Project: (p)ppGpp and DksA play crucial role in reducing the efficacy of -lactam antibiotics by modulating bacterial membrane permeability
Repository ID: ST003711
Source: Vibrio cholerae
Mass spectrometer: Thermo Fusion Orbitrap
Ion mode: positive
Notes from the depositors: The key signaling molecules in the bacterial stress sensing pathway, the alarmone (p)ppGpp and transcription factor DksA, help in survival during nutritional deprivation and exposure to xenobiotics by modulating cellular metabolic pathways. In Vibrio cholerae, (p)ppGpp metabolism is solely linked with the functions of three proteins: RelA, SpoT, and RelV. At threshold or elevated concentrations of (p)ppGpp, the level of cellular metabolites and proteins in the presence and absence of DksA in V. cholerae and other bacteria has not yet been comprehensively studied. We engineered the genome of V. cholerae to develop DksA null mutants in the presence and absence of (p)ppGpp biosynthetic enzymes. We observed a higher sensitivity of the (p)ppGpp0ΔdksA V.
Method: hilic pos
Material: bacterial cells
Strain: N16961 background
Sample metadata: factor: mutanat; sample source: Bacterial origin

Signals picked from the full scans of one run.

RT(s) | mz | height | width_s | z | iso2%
312 | 238.1726 | 9.1e3 | 7 | - | -
312 | 820.6723 | 8.7e3 | 23 | - | -
312 | 863.5675 | 7.0e3 | 21 | - | -
312 | 300.7231 | 6.7e3 | 20 | - | -
312 | 780.8104 | 6.0e3 | 14 | - | -
314 | 260.1605 | 6.9e4 | 13 | 1 | -
314 | 241.2036 | 6.4e4 | 7 | - | -
314 | 248.7813 | 1.6e4 | 32 | - | -
314 | 156.9840 | 1.3e4 | 39 | - | -
314 | 286.9122 | 1.3e4 | 14 | - | -
314 | 246.1449 | 1.2e4 | 9 | - | -
314 | 845.5960 | 1.0e4 | 20 | - | -
314 | 862.5310 | 6.9e3 | 16 | - | -
314 | 282.7518 | 6.7e3 | 23 | - | -
314 | 370.6613 | 6.6e3 | 20 | - | -
314 | 883.4602 | 6.4e3 | 13 | - | -
314 | 130.0863 | 5.7e3 | 11 | - | -
315 | 113.1074 | 3.6e4 | 199 | - | -
315 | 244.7869 | 3.5e4 | 32 | - | -
315 | 318.7196 | 3.3e4 | 30 | - | -
315 | 156.0422 | 2.6e4 | 9 | - | -
315 | 152.0707 | 2.1e4 | 11 | - | -
315 | 176.1394 | 2.1e4 | 9 | - | -
315 | 298.1164 | 1.6e4 | 13 | - | -
315 | 289.7772 | 1.2e4 | 29 | - | -
315 | 446.5911 | 9.9e3 | 25 | - | -
315 | 376.6779 | 8.9e3 | 25 | - | -
315 | 102.0551 | 8.3e3 | 27 | - | -
315 | 158.0812 | 7.4e3 | 13 | - | -
315 | 520.5237 | 7.1e3 | 23 | - | -
317 | 148.0427 | 7.6e4 | 12 | - | -
317 | 102.0373 | 6.8e4 | 12 | - | -
317 | 320.7167 | 5.0e4 | 30 | - | -
317 | 246.7840 | 3.5e4 | 32 | - | -
317 | 104.0530 | 3.3e4 | 12 | - | -
317 | 139.9147 | 1.9e4 | 36 | - | -
317 | 488.5506 | 1.7e4 | 29 | - | -
317 | 299.9027 | 1.7e4 | 11 | - | -
317 | 248.9562 | 1.6e4 | 14 | - | -
317 | 466.5845 | 1.6e4 | 32 | - | -
317 | 225.9701 | 1.6e4 | 11 | - | -
317 | 526.5404 | 1.2e4 | 27 | - | -
317 | 304.7427 | 1.1e4 | 29 | - | -
317 | 616.4474 | 1.1e4 | 29 | - | -
317 | 363.7097 | 1.1e4 | 30 | - | -
317 | 372.6585 | 1.1e4 | 27 | - | -
317 | 694.3741 | 1.0e4 | 27 | - | -
317 | 306.1660 | 9.8e3 | 14 | - | -
317 | 522.5211 | 7.6e3 | 21 | - | -
317 | 290.1711 | 7.5e3 | 14 | - | -
317 | 301.9002 | 7.4e3 | 7 | - | -
317 | 226.1914 | 5.3e3 | 9 | - | -
319 | 470.5792 | 3.5e4 | 30 | - | -
319 | 178.0863 | 1.6e4 | 9 | - | -
319 | 189.8900 | 1.6e4 | 29 | - | -
319 | 482.5586 | 1.1e4 | 29 | - | -
319 | 324.7114 | 1.0e4 | 30 | - | -
319 | 219.1340 | 9.6e3 | 16 | - | -
319 | 313.1143 | 9.0e3 | 9 | - | -
319 | 497.5983 | 7.0e3 | 27 | - | -
319 | 423.6657 | 6.8e3 | 27 | - | -
319 | 273.8032 | 5.5e3 | 23 | - | -
321 | 260.7609 | 6.9e4 | 32 | - | -
321 | 334.6935 | 4.6e4 | 32 | - | -
321 | 392.6520 | 2.2e4 | 30 | - | -
321 | 452.6078 | 1.8e4 | 30 | - | -
321 | 454.6051 | 1.7e4 | 30 | - | -
321 | 306.8341 | 1.7e4 | 11 | - | -
321 | 120.0479 | 1.4e4 | 12 | - | -
321 | 347.7357 | 1.2e4 | 25 | - | -
321 | 366.7902 | 1.1e4 | 11 | - | -
321 | 620.4416 | 1.1e4 | 30 | - | -
321 | 692.3771 | 1.1e4 | 23 | - | -
321 | 634.4184 | 1.0e4 | 29 | - | -
321 | 283.9287 | 9.8e3 | 16 | - | -
321 | 692.3172 | 9.0e3 | 7 | - | -
321 | 530.5350 | 8.7e3 | 29 | - | -
321 | 421.6684 | 8.6e3 | 27 | - | -
321 | 558.3134 | 7.4e3 | 11 | - | -
321 | 382.7642 | 6.8e3 | 7 | - | -
321 | 506.5465 | 6.4e3 | 18 | - | -
321 | 504.5494 | 5.4e3 | 18 | - | -
323 | 336.6907 | 7.7e4 | 32 | - | -
323 | 360.2130 | 6.5e4 | 12 | 1 | -
323 | 394.6493 | 4.4e4 | 30 | - | -
323 | 412.6207 | 3.4e4 | 32 | - | -
323 | 468.5819 | 3.2e4 | 30 | - | -
323 | 472.5765 | 2.1e4 | 30 | - | -
323 | 194.9457 | 2.0e4 | 11 | - | -
323 | 542.5144 | 2.0e4 | 29 | - | -
323 | 560.4857 | 1.9e4 | 29 | - | -
323 | 340.6854 | 1.8e4 | 30 | - | -
323 | 162.0761 | 1.7e4 | 14 | - | -
323 | 374.2287 | 1.6e4 | 12 | - | -
323 | 232.9016 | 1.6e4 | 12 | - | -
323 | 268.8783 | 1.3e4 | 11 | - | -
323 | 216.9277 | 1.3e4 | 11 | - | -
323 | 162.1125 | 1.3e4 | 9 | - | -
323 | 398.1690 | 1.3e4 | 12 | - | -
323 | 528.5378 | 1.2e4 | 29 | - | -
